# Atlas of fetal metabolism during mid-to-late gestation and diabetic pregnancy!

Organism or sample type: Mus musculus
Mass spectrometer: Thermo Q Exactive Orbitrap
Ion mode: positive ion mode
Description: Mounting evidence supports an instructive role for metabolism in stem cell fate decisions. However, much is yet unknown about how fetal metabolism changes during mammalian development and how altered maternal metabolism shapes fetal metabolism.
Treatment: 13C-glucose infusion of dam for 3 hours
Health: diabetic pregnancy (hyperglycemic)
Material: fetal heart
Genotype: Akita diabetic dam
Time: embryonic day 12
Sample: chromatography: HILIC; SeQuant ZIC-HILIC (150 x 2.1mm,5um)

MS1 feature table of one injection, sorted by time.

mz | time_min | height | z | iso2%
104.1925 | 9.21 | 1.5e4 | - | -
351.1871 | 9.21 | 1.5e4 | - | -
381.9433 | 9.21 | 1.3e4 | - | -
198.0972 | 9.27 | 1.8e5 | - | -
459.9020 | 9.27 | 5.6e4 | - | -
338.0856 | 9.27 | 4.5e4 | - | -
148.0968 | 9.27 | 2.5e4 | - | -
617.6978 | 9.27 | 2.1e4 | - | -
408.0758 | 9.27 | 2.0e4 | - | -
424.0376 | 9.27 | 1.9e4 | - | -
405.0656 | 9.27 | 1.5e4 | - | -
143.1179 | 9.27 | 1.3e4 | - | -
300.9832 | 9.27 | 1.2e4 | - | -
116.0110 | 9.27 | 1.2e4 | - | -
263.0526 | 9.27 | 1.0e4 | - | -
104.1191 | 9.32 | 1.9e5 | 1 | 11
104.0966 | 9.32 | 1.7e5 | 1 | -
104.1110 | 9.32 | 1.5e5 | - | -
389.1315 | 9.32 | 1.3e5 | 1 | -
324.0587 | 9.32 | 5.6e4 | - | -
336.8937 | 9.32 | 5.0e4 | - | -
358.8756 | 9.32 | 4.7e4 | - | -
416.8600 | 9.32 | 4.1e4 | - | -
430.8615 | 9.32 | 3.7e4 | - | -
353.9204 | 9.32 | 3.7e4 | - | -
414.8839 | 9.32 | 3.6e4 | - | -
438.8418 | 9.32 | 3.6e4 | - | -
104.1131 | 9.32 | 3.5e4 | - | -
433.8866 | 9.32 | 2.8e4 | - | -
528.8383 | 9.32 | 2.7e4 | - | -
714.1528 | 9.32 | 2.7e4 | 1 | -
207.0054 | 9.32 | 2.0e4 | - | -
478.8342 | 9.32 | 1.9e4 | - | -
109.0287 | 9.32 | 1.9e4 | - | -
588.0857 | 9.32 | 1.8e4 | - | -
98.9846 | 9.32 | 1.7e4 | - | -
366.0804 | 9.32 | 1.7e4 | - | -
112.0388 | 9.32 | 1.3e4 | - | -
436.8655 | 9.32 | 1.2e4 | - | -
174.0397 | 9.32 | 1.2e4 | - | -
218.9427 | 9.32 | 1.2e4 | - | -
273.9540 | 9.32 | 1.2e4 | - | -
337.1155 | 9.32 | 1.0e4 | - | -
104.1035 | 9.38 | 1.1e5 | - | -
104.0789 | 9.38 | 9.4e4 | - | -
256.9275 | 9.38 | 5.7e4 | - | -
278.9095 | 9.38 | 4.4e4 | - | -
104.1002 | 9.38 | 3.8e4 | - | -
205.0819 | 9.38 | 3.5e4 | - | -
617.8227 | 9.38 | 3.4e4 | 2 | -
104.1024 | 9.38 | 3.3e4 | - | -
500.0226 | 9.38 | 3.2e4 | - | -
205.1547 | 9.38 | 3.2e4 | - | -
338.9014 | 9.38 | 2.7e4 | - | -
469.0493 | 9.38 | 2.2e4 | - | -
367.1343 | 9.38 | 2.0e4 | - | -
104.0990 | 9.38 | 1.8e4 | - | -
298.9927 | 9.38 | 1.6e4 | - | -
436.8786 | 9.38 | 1.3e4 | - | -
357.9336 | 9.38 | 1.2e4 | - | -
256.8986 | 9.38 | 1.2e4 | - | -
562.1541 | 9.38 | 1.1e4 | - | -
243.0263 | 9.44 | 1.8e5 | 1 | 15
283.0187 | 9.44 | 1.7e5 | 1 | -
104.1198 | 9.44 | 1.3e5 | 1 | -
264.0469 | 9.44 | 9.1e4 | 1 | 16
267.0569 | 9.44 | 8.5e4 | - | -
104.1153 | 9.44 | 5.1e4 | - | -
240.9248 | 9.44 | 4.7e4 | - | -
289.0387 | 9.44 | 4.7e4 | - | -
286.0287 | 9.44 | 4.6e4 | - | -
249.0463 | 9.44 | 4.3e4 | - | -
618.0737 | 9.44 | 4.1e4 | - | -
246.0363 | 9.44 | 3.9e4 | 1 | -
104.0921 | 9.44 | 3.9e4 | - | -
171.0053 | 9.44 | 3.5e4 | - | -
332.0535 | 9.44 | 2.6e4 | - | -
212.1182 | 9.44 | 2.5e4 | - | -
618.2007 | 9.44 | 2.4e4 | - | -
373.9111 | 9.44 | 2.1e4 | - | -
265.1116 | 9.44 | 1.6e4 | - | -
221.0117 | 9.44 | 1.4e4 | - | -
158.9220 | 9.44 | 1.3e4 | - | -
706.0824 | 9.44 | 1.3e4 | - | -
402.9773 | 9.44 | 1.2e4 | - | -
275.9342 | 9.44 | 1.2e4 | - | -
452.8429 | 9.44 | 1.1e4 | - | -
432.0662 | 9.44 | 9.9e3 | - | -
310.1129 | 9.49 | 1.8e5 | - | -
273.0367 | 9.49 | 1.4e5 | 1 | 26
316.1331 | 9.49 | 8.5e4 | 1 | 21
311.1163 | 9.49 | 8.3e4 | - | -
313.0291 | 9.49 | 7.1e4 | 1 | 25
312.1197 | 9.49 | 7.0e4 | - | -
308.0740 | 9.49 | 5.2e4 | - | -
219.0053 | 9.49 | 4.7e4 | - | -
276.0468 | 9.49 | 4.6e4 | - | -
176.9615 | 9.49 | 4.5e4 | - | -
313.1233 | 9.49 | 3.9e4 | - | -
237.0157 | 9.49 | 3.5e4 | - | -
277.0502 | 9.49 | 3.4e4 | - | -
184.0353 | 9.49 | 2.5e4 | - | -
222.0151 | 9.49 | 2.1e4 | - | -
290.0633 | 9.49 | 2.0e4 | - | -
314.1267 | 9.49 | 2.0e4 | - | -
316.9607 | 9.49 | 2.0e4 | - | -
316.0397 | 9.49 | 2.0e4 | - | -
309.0769 | 9.49 | 1.9e4 | - | -
311.0835 | 9.49 | 1.9e4 | - | -
220.0085 | 9.49 | 1.8e4 | - | -
198.9433 | 9.49 | 1.8e4 | - | -
223.0188 | 9.49 | 1.4e4 | - | -
380.8575 | 9.49 | 1.4e4 | - | -
312.0869 | 9.49 | 1.3e4 | - | -
209.9928 | 9.49 | 1.3e4 | - | -
378.0964 | 9.49 | 1.3e4 | - | -
618.4492 | 9.49 | 1.2e4 | - | -
294.0574 | 9.49 | 1.1e4 | - | -
343.1916 | 9.55 | 1.4e5 | - | -
309.1653 | 9.55 | 1.1e5 | 1 | 15
291.0473 | 9.55 | 5.3e4 | - | -
340.1814 | 9.55 | 3.8e4 | - | -
411.1154 | 9.55 | 1.4e4 | - | -
238.0190 | 9.55 | 1.2e4 | - | -
191.0662 | 9.60 | 1.2e5 | 1 | -
100.1125 | 9.60 | 8.0e4 | - | -
353.1188 | 9.60 | 7.4e4 | 1 | 24
408.1068 | 9.60 | 6.5e4 | 1 | -
212.1789 | 9.60 | 4.2e4 | - | -
315.1855 | 9.60 | 3.6e4 | - | -
589.0440 | 9.60 | 3.3e4 | 1 | -
359.1387 | 9.60 | 3.0e4 | - | -
303.0472 | 9.60 | 2.9e4 | - | -
741.9033 | 9.60 | 2.8e4 | - | -
333.0590 | 9.60 | 2.5e4 | - | -
665.0391 | 9.60 | 2.2e4 | - | -
404.1120 | 9.60 | 2.1e4 | - | -
342.1884 | 9.60 | 1.8e4 | - | -
502.9859 | 9.60 | 1.7e4 | - | -
212.0688 | 9.60 | 1.6e4 | - | -
312.1754 | 9.60 | 1.3e4 | - | -
250.1801 | 9.60 | 1.1e4 | - | -
288.2531 | 9.60 | 1.0e4 | - | -
291.1549 | 9.60 | 9.6e3 | - | -
394.1900 | 9.60 | 8.5e3 | - | -
99.0557 | 9.60 | 8.1e3 | - | -
217.1795 | 9.60 | 7.4e3 | - | -
405.0091 | 9.66 | 1.8e5 | 1 | 7
291.1296 | 9.66 | 1.5e5 | 1 | 11
590.1087 | 9.66 | 1.1e5 | 1 | 12
605.9794 | 9.66 | 1.0e5 | - | -
587.0987 | 9.66 | 8.4e4 | 1 | -
725.9249 | 9.66 | 5.8e4 | 1 | -
617.9486 | 9.66 | 4.4e4 | - | -
273.1476 | 9.66 | 4.2e4 | - | -
649.0220 | 9.66 | 3.5e4 | - | -
228.1230 | 9.66 | 3.4e4 | - | -
589.1053 | 9.66 | 3.3e4 | - | -
212.0746 | 9.66 | 3.2e4 | - | -
186.0161 | 9.66 | 3.1e4 | - | -
318.1771 | 9.66 | 2.0e4 | - | -
747.9087 | 9.66 | 1.7e4 | - | -
376.0905 | 9.66 | 1.5e4 | - | -
205.1184 | 9.66 | 1.4e4 | - | -
228.1959 | 9.66 | 1.4e4 | - | -
104.0824 | 9.66 | 1.3e4 | - | -
101.0714 | 9.66 | 1.2e4 | - | -
567.0618 | 9.66 | 1.2e4 | - | -
595.0637 | 9.66 | 1.2e4 | - | -
191.1107 | 9.66 | 1.1e4 | - | -
257.1688 | 9.66 | 1.0e4 | - | -
392.2872 | 9.66 | 9.8e3 | - | -
158.0964 | 9.66 | 9.7e3 | - | -
447.3463 | 9.66 | 6.6e3 | - | -
529.9701 | 9.71 | 2.1e5 | 1 | 24
212.0867 | 9.71 | 1.7e5 | - | -
422.0357 | 9.71 | 1.7e5 | 1 | -
627.9476 | 9.71 | 1.1e5 | 1 | 19
212.1055 | 9.71 | 9.3e4 | - | -
546.9988 | 9.71 | 7.7e4 | 1 | -
212.0647 | 9.71 | 6.5e4 | - | -
226.0557 | 9.71 | 6.1e4 | - | -
97.9918 | 9.71 | 5.7e4 | - | -
348.0699 | 9.71 | 5.5e4 | - | -
513.0197 | 9.71 | 5.4e4 | - | -
180.0444 | 9.71 | 4.9e4 | - | -
212.0141 | 9.71 | 4.9e4 | - | -
117.1025 | 9.71 | 4.8e4 | - | -
643.9264 | 9.71 | 4.3e4 | - | -
719.0905 | 9.71 | 3.9e4 | 1 | -
240.1422 | 9.71 | 3.8e4 | - | -
567.9690 | 9.71 | 3.4e4 | - | -
428.0787 | 9.71 | 2.9e4 | - | -
647.9354 | 9.71 | 2.8e4 | - | -
366.0962 | 9.71 | 2.3e4 | - | -
206.1524 | 9.71 | 2.3e4 | - | -
649.9346 | 9.71 | 1.9e4 | - | -
912.0036 | 9.71 | 1.8e4 | - | -
710.2208 | 9.71 | 1.4e4 | - | -
126.9992 | 9.71 | 1.4e4 | - | -
